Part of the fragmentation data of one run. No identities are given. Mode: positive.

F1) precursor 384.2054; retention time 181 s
STRONG, 40-100%: 384.206
MEDIUM, 10-40%: 258.133
WEAK, 0-10%: 89.062, 112.090, 133.084, 140.064, 232.127, 245.073, 257.128, 259.136, 276.143, 373.943, 382.200, 382.223

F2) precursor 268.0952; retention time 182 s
STRONG, 40-100%: 139.076, 167.097, 189.121, 191.107, 197.020, 207.136, 232.052, 249.148, 250.151, 251.128, 252.132, 268.095
MEDIUM, 10-40%: 147.109, 257.069

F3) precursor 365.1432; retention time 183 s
STRONG, 40-100%: 209.109, 224.106, 241.080, 243.088, 251.075, 263.092, 278.133, 301.116, 310.138, 315.118, 363.115, 363.147, 363.176, 363.202

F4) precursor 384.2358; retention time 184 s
STRONG, 40-100%: 89.061, 133.085
MEDIUM, 10-40%: 80.054, 99.048, 137.094, 139.114, 175.991, 177.111, 208.100, 242.126, 266.170, 365.200, 371.117
WEAK, 0-10%: 354.145

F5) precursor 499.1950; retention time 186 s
STRONG, 40-100%: 499.191
MEDIUM, 10-40%: 497.180
WEAK, 0-10%: 138.076, 150.061, 165.070, 173.040, 179.073, 241.135, 260.207, 265.049, 298.119, 385.099, 463.195, 479.170

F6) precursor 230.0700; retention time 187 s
STRONG, 40-100%: 105.033, 215.022, 230.070
MEDIUM, 10-40%: 149.061, 150.062, 163.027, 179.002, 181.039, 197.012
WEAK, 0-10%: 77.039, 106.037, 160.991, 207.054, 225.065

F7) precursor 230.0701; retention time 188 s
STRONG, 40-100%: 105.033, 230.071
MEDIUM, 10-40%: 149.060, 150.063, 179.000, 181.037, 197.010, 215.023
WEAK, 0-10%: 106.037, 145.018, 160.991, 163.029, 207.055, 225.062

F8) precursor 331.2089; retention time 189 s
STRONG, 40-100%: 149.059, 331.207
MEDIUM, 10-40%: 329.189
WEAK, 0-10%: 122.082, 177.133, 181.132, 195.092, 230.069, 253.023, 261.184, 297.076, 301.224, 305.116, 315.131

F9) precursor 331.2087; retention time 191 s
STRONG, 40-100%: 149.058, 331.208
MEDIUM, 10-40%: 329.191
WEAK, 0-10%: 81.067, 105.035, 123.056, 149.131, 150.066, 174.088, 242.105, 255.121, 258.945, 283.154, 311.110

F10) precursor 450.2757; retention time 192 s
STRONG, 40-100%: 89.060, 133.085, 177.114
MEDIUM, 10-40%: 87.048, 102.067, 111.080, 124.082, 155.101, 199.122, 221.138, 251.123, 265.164, 348.781, 350.129

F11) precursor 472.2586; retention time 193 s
STRONG, 40-100%: 472.258
MEDIUM, 10-40%: 133.087, 166.094, 233.077, 469.253
WEAK, 0-10%: 87.041, 177.111, 180.947, 188.079, 188.106, 210.116, 247.080, 261.113, 469.747

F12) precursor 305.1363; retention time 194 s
STRONG, 40-100%: 305.134
MEDIUM, 10-40%: 303.111
WEAK, 0-10%: 172.956, 175.084, 179.001, 181.104, 233.161, 257.155, 257.208, 259.131, 264.089, 269.143, 288.114, 303.159

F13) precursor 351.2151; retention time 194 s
STRONG, 40-100%: 351.212
MEDIUM, 10-40%: 349.172
WEAK, 0-10%: 123.122, 157.118, 167.067, 191.161, 192.147, 193.096, 235.096, 293.137, 327.015, 328.100, 333.202, 334.198

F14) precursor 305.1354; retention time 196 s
STRONG, 40-100%: 305.133
MEDIUM, 10-40%: 180.108, 209.067, 286.126, 303.129
WEAK, 0-10%: 120.084, 130.069, 181.108, 200.094, 245.128, 257.130, 263.074, 274.055, 303.085

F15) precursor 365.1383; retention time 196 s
STRONG, 40-100%: 365.136
WEAK, 0-10%: 90.975, 105.037, 125.099, 135.118, 165.089, 179.001, 215.021, 251.126, 313.178, 328.206, 345.153, 348.129, 363.174

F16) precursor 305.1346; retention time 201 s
STRONG, 40-100%: 305.138
MEDIUM, 10-40%: 283.130, 303.069
WEAK, 0-10%: 97.029, 97.071, 107.038, 124.078, 150.917, 165.133, 168.920, 186.937, 263.197, 274.111, 283.055

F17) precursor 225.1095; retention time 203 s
STRONG, 40-100%: 225.108
MEDIUM, 10-40%: 99.043, 105.035, 223.136
WEAK, 0-10%: 96.031, 97.967, 109.073, 165.080, 174.033, 179.001, 184.998, 195.971, 204.047, 222.062

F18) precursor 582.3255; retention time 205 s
STRONG, 40-100%: 133.086, 227.134, 267.154, 337.104, 571.361, 579.337, 580.306, 580.350
MEDIUM, 10-40%: 140.072, 233.071, 307.085, 544.321, 571.243, 571.324

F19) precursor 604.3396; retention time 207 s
STRONG, 40-100%: 604.342
MEDIUM, 10-40%: 89.059, 209.104, 301.096, 313.119, 337.111, 393.660, 422.726, 480.217, 499.145, 593.359, 594.360, 601.852, 602.368

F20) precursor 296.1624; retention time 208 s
STRONG, 40-100%: 124.074, 125.083, 296.160
MEDIUM, 10-40%: 126.093, 147.894, 196.103, 211.122, 212.127, 225.136, 261.143, 269.129, 270.140, 285.157, 286.162

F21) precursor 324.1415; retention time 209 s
STRONG, 40-100%: 141.948, 165.097, 168.053, 180.026, 196.089, 215.124, 236.095, 247.124, 249.033, 265.125, 289.142, 295.024, 308.226, 322.171

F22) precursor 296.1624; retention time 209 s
STRONG, 40-100%: 124.074, 125.083, 296.163
MEDIUM, 10-40%: 126.089, 164.070, 209.114, 211.122, 225.138
WEAK, 0-10%: 110.059, 211.072, 239.151, 266.150, 283.140, 285.158

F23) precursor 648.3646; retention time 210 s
STRONG, 40-100%: 337.105
MEDIUM, 10-40%: 338.105, 648.360
WEAK, 0-10%: 89.062, 332.163, 335.146, 335.182, 337.203, 363.178, 645.901

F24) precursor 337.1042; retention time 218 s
STRONG, 40-100%: 337.106
MEDIUM, 10-40%: 335.179
WEAK, 0-10%: 116.990, 117.069, 181.120, 208.089, 209.148, 235.093, 256.969, 274.121, 279.141, 293.340, 313.063, 319.845

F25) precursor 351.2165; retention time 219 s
STRONG, 40-100%: 351.213
MEDIUM, 10-40%: 349.196
WEAK, 0-10%: 81.071, 149.059, 151.096, 175.033, 181.149, 185.097, 211.134, 217.082, 243.115, 248.078, 289.102, 335.220

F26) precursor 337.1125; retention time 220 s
STRONG, 40-100%: 335.184
MEDIUM, 10-40%: 335.145
WEAK, 0-10%: 95.085, 147.117, 155.063, 163.146, 184.064, 189.047, 190.126, 292.808, 313.061, 319.151, 335.243

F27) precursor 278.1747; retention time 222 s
STRONG, 40-100%: 278.177
MEDIUM, 10-40%: 86.096, 122.023, 139.077, 163.073, 168.139, 183.104, 192.171, 194.909
WEAK, 0-10%: 111.047, 189.036, 200.054, 251.136, 261.141

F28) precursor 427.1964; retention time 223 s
STRONG, 40-100%: 425.211
MEDIUM, 10-40%: 113.063, 205.056, 217.134, 233.153, 241.103, 276.205, 290.926, 301.185, 315.046, 378.233, 397.168, 423.135, 425.257

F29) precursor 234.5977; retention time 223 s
STRONG, 40-100%: 233.078
WEAK, 0-10%: 85.065, 117.071, 129.075, 133.104, 148.056, 174.069, 181.096, 191.085, 195.105, 218.029, 222.105, 225.071, 231.997

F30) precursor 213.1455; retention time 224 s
STRONG, 40-100%: 213.146
MEDIUM, 10-40%: 169.039, 195.140
WEAK, 0-10%: 91.054, 107.031, 121.065, 123.985, 130.087, 149.048, 150.061, 153.128, 158.991, 182.995, 197.097

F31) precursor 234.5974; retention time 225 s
STRONG, 40-100%: 233.078
WEAK, 0-10%: 105.035, 117.095, 153.129, 162.042, 195.024, 210.105, 210.166, 213.071, 217.144, 220.125, 224.056, 225.060, 225.090

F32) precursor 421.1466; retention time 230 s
STRONG, 40-100%: 421.148
MEDIUM, 10-40%: 419.236
WEAK, 0-10%: 123.046, 157.134, 226.103, 286.752, 297.103, 300.087, 307.102, 314.258, 333.670, 343.132, 359.082, 369.279

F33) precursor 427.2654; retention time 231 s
STRONG, 40-100%: 427.265
MEDIUM, 10-40%: 125.094, 411.241, 425.223
WEAK, 0-10%: 99.069, 131.048, 183.143, 211.140, 223.144, 324.269, 332.283, 337.084, 395.137, 407.198

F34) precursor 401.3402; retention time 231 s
STRONG, 40-100%: 399.237, 401.336
MEDIUM, 10-40%: 149.062, 366.295, 399.307
WEAK, 0-10%: 126.102, 157.098, 208.058, 241.145, 299.133, 349.221, 352.124, 383.332, 384.311

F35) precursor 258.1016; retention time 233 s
STRONG, 40-100%: 258.102
MEDIUM, 10-40%: 105.036, 160.992, 163.075, 164.076, 197.011, 215.023
WEAK, 0-10%: 106.037, 131.080, 151.033, 173.132, 199.015, 233.042, 237.041

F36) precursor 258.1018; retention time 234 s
STRONG, 40-100%: 164.077, 258.102
MEDIUM, 10-40%: 105.032, 106.038, 163.076, 197.009, 205.162
WEAK, 0-10%: 78.883, 83.083, 115.002, 143.075, 185.030, 192.118, 211.037

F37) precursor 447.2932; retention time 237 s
STRONG, 40-100%: 447.295
WEAK, 0-10%: 109.102, 163.074, 213.049, 233.072, 261.112, 295.089, 411.250, 413.202, 424.678, 427.231, 428.283, 445.223, 445.270

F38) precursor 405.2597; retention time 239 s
STRONG, 40-100%: 217.143, 245.139, 351.231, 369.240, 387.246
MEDIUM, 10-40%: 125.095, 189.109, 227.130, 305.226, 323.236, 370.248, 388.252, 405.261
WEAK, 0-10%: 389.267

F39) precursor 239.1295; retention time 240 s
STRONG, 40-100%: 163.075
MEDIUM, 10-40%: 105.034, 117.091
WEAK, 0-10%: 77.061, 83.046, 99.081, 123.045, 164.084, 177.129, 180.049

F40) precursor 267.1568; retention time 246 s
STRONG, 40-100%: 267.158
WEAK, 0-10%: 81.069, 118.084, 121.062, 188.027, 203.054, 205.160, 207.135, 208.134, 219.090, 248.125, 249.190, 263.081, 265.141

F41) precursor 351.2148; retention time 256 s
STRONG, 40-100%: 351.213
MEDIUM, 10-40%: 349.198
WEAK, 0-10%: 121.103, 124.091, 125.100, 156.050, 159.129, 167.109, 225.168, 230.092, 242.172, 243.138, 289.258, 349.162

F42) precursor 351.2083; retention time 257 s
STRONG, 40-100%: 351.212
MEDIUM, 10-40%: 349.195
WEAK, 0-10%: 96.087, 105.048, 121.102, 157.067, 161.059, 191.883, 217.039, 265.088, 308.241, 309.117, 311.178, 329.655

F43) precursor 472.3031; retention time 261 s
STRONG, 40-100%: 472.306
MEDIUM, 10-40%: 221.111, 247.995, 261.111, 454.298, 470.231
WEAK, 0-10%: 110.068, 161.104, 177.052, 227.121, 239.121, 381.250, 417.194, 419.397

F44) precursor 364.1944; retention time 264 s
STRONG, 40-100%: 364.195
MEDIUM, 10-40%: 95.084, 117.072, 123.026, 145.080, 151.112, 154.080, 200.050, 242.188, 243.017, 243.103, 277.131, 280.060, 330.758

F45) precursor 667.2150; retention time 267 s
STRONG, 40-100%: 337.104, 353.100
MEDIUM, 10-40%: 338.106
WEAK, 0-10%: 353.019, 354.105, 355.104, 356.105, 367.113, 663.432

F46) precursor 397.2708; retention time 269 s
STRONG, 40-100%: 397.268
MEDIUM, 10-40%: 395.170, 395.238
WEAK, 0-10%: 121.101, 211.132, 227.130, 233.115, 262.147, 279.174, 283.239, 288.178, 295.202, 337.089, 357.281

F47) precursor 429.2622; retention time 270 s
STRONG, 40-100%: 429.260
WEAK, 0-10%: 93.071, 153.097, 159.117, 198.110, 211.160, 213.111, 239.191, 305.044, 355.262, 412.284, 427.181, 427.276, 427.349

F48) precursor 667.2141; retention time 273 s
STRONG, 40-100%: 337.104, 353.101
MEDIUM, 10-40%: 335.182, 354.107, 365.142, 493.181
WEAK, 0-10%: 173.132, 175.057, 300.115, 324.228, 338.122, 351.228, 353.181, 665.329

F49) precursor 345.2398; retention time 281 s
STRONG, 40-100%: 163.076
MEDIUM, 10-40%: 105.035, 164.080
WEAK, 0-10%: 95.048, 111.066, 118.922, 142.938, 162.992, 182.052, 202.107, 206.961, 233.065, 245.190, 264.206

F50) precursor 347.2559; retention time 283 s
STRONG, 40-100%: 347.254
WEAK, 0-10%: 105.030, 123.118, 125.011, 165.082, 168.076, 198.994, 215.012, 259.096, 263.205, 269.130, 287.122, 323.171, 333.133

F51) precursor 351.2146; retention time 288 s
STRONG, 40-100%: 351.212
WEAK, 0-10%: 191.060, 209.047, 221.105, 225.096, 226.039, 233.077, 241.198, 280.229, 308.223, 334.232, 348.922, 349.198, 349.278

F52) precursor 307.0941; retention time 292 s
STRONG, 40-100%: 307.092
MEDIUM, 10-40%: 305.163
WEAK, 0-10%: 108.075, 154.938, 172.956, 191.071, 199.002, 211.130, 227.143, 227.163, 271.180, 287.187, 287.207, 297.108

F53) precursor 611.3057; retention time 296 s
STRONG, 40-100%: 611.299
MEDIUM, 10-40%: 413.271, 423.214, 609.321
WEAK, 0-10%: 260.179, 283.163, 294.174, 337.092, 373.280, 391.298, 416.239, 602.787, 607.888, 609.285

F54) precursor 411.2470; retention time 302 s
STRONG, 40-100%: 411.249
WEAK, 0-10%: 99.048, 118.921, 183.136, 191.860, 197.061, 222.137, 223.176, 225.147, 254.019, 299.094, 347.267, 367.186, 409.155

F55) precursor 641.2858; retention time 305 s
STRONG, 40-100%: 263.079, 641.281
MEDIUM, 10-40%: 227.118, 245.067, 277.130, 337.099, 338.121, 415.165, 453.182, 471.189
WEAK, 0-10%: 287.078, 325.138, 381.134, 460.347

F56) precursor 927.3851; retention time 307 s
STRONG, 40-100%: 923.015, 927.381
MEDIUM, 10-40%: 229.912, 305.192, 867.352, 868.366, 924.014
WEAK, 0-10%: 122.078, 293.213, 339.074, 555.383, 567.269, 840.496, 925.014

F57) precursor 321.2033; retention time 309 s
STRONG, 40-100%: 321.200
WEAK, 0-10%: 125.038, 129.069, 151.064, 161.099, 169.082, 214.150, 219.099, 226.090, 254.126, 279.150, 310.150, 319.131, 319.179

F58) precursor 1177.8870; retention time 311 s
STRONG, 40-100%: 357.279
MEDIUM, 10-40%: 358.283, 785.592, 786.599
WEAK, 0-10%: 195.139, 275.201, 339.268, 359.283, 375.288, 376.292, 787.603

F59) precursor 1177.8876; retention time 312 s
STRONG, 40-100%: 357.278
MEDIUM, 10-40%: 358.284, 375.291, 785.587, 786.594
WEAK, 0-10%: 193.127, 215.177, 247.177, 275.202, 339.273, 359.271, 376.307, 787.601, 788.610

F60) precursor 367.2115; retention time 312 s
STRONG, 40-100%: 365.134
MEDIUM, 10-40%: 365.226, 367.207
WEAK, 0-10%: 171.117, 193.119, 201.084, 207.171, 306.292, 315.167, 315.225, 351.216, 365.070, 365.090, 365.196

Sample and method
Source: Homo sapiens
Acquired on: maXis
Preparation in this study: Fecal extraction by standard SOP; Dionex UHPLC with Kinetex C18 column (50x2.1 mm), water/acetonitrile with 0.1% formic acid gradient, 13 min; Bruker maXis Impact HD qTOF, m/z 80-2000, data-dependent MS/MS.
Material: feces
Dataset: Danone fermentation study
